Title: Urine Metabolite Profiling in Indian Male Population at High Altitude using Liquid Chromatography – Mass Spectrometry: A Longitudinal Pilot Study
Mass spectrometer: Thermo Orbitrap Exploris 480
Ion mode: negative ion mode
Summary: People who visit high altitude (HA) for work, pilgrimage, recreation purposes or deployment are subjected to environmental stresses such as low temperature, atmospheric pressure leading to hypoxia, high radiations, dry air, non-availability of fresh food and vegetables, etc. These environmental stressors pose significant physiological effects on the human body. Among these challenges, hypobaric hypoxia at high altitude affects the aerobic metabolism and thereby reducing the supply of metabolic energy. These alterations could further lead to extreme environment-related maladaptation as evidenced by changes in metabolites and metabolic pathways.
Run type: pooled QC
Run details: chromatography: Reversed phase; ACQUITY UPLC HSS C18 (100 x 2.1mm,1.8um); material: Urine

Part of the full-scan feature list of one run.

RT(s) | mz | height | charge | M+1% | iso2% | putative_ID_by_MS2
371 | 710.2285 | 5.4e7 | 1 | 40 | 7 |
372 | 350.0870 | 6.4e8 | 1 | 18 | 2 | C16H16NO8-
372 | 701.1815 | 5.3e8 | 1 | 34 | 8 | C32H33N2O16-
372 | 193.0348 | 5.8e7 | 1 | 8 | - |
372 | 568.2019 | 2.6e7 | - | - | - |
373 | 538.1008 | 2.6e8 | 1 | 24 | 5 |
373 | 499.1806 | 4.1e7 | 1 | 27 | 6 |
374 | 173.0814 | 1.1e8 | 1 | 20 | - | Suberic acid, C8H14O4 [M-H]-
374 | 245.0481 | 5.6e7 | 1 | 11 | 6 | C10H13O5S-
374 | 687.1944 | 2.8e7 | 1 | 28 | - |
375 | 606.2288 | 4.0e7 | 1 | 32 | - |
375 | 243.1230 | 2.5e7 | - | - | - |
375 | 561.1267 | 2.3e7 | 1 | 26 | - |
375 | 363.1285 | 2.1e7 | 1 | 20 | - |
376 | 187.0065 | 3.9e9 | 1 | 8 | 4 | C7H7O4S-
376 | 255.1342 | 3.3e8 | 1 | 14 | - | C12H19N2O4-
376 | 443.1479 | 6.5e7 | 1 | 21 | - |
376 | 107.0501 | 6.4e7 | 1 | 8 | - |
376 | 633.2204 | 4.6e7 | 1 | 37 | - |
376 | 188.0060 | 2.7e7 | - | - | - |
376 | 281.1135 | 2.4e7 | 1 | 10 | - |
376 | 635.2367 | 2.2e7 | 1 | 32 | - |
378 | 187.0132 | 2.3e7 | - | - | - |
380 | 647.1997 | 5.8e7 | 1 | 31 | - |
380 | 459.1857 | 5.3e7 | 1 | 21 | - | C21H31O11-
381 | 359.1336 | 8.9e7 | 1 | 16 | - | C16H23O9-
381 | 547.1475 | 4.8e7 | 1 | 27 | - |
382 | 192.0660 | 6.0e7 | 1 | 16 | - | C10H10NO3-
382 | 549.1633 | 2.1e7 | 1 | 31 | - |
383 | 230.9961 | 2.2e7 | 1 | 9 | - |
385 | 185.0815 | 2.1e8 | 1 | 8 | - | C9H13O4-
385 | 201.1126 | 3.3e7 | 1 | 13 | - |
386 | 379.1597 | 2.5e8 | 1 | 16 | - | C16H27O10-
386 | 567.1736 | 2.2e8 | 1 | 24 | 5 |
386 | 563.1423 | 5.1e7 | 1 | 27 | - |
387 | 375.1284 | 1.7e8 | 1 | 18 | 3 | C16H23O10-
387 | 373.1128 | 1.1e8 | 1 | 18 | - | C16H21O10-
387 | 267.1342 | 7.7e7 | 1 | 12 | - | C13H19N2O4-
387 | 241.1074 | 2.1e7 | 1 | 11 | - |
388 | 403.1597 | 4.2e7 | 1 | 20 | - | C18H27O10-
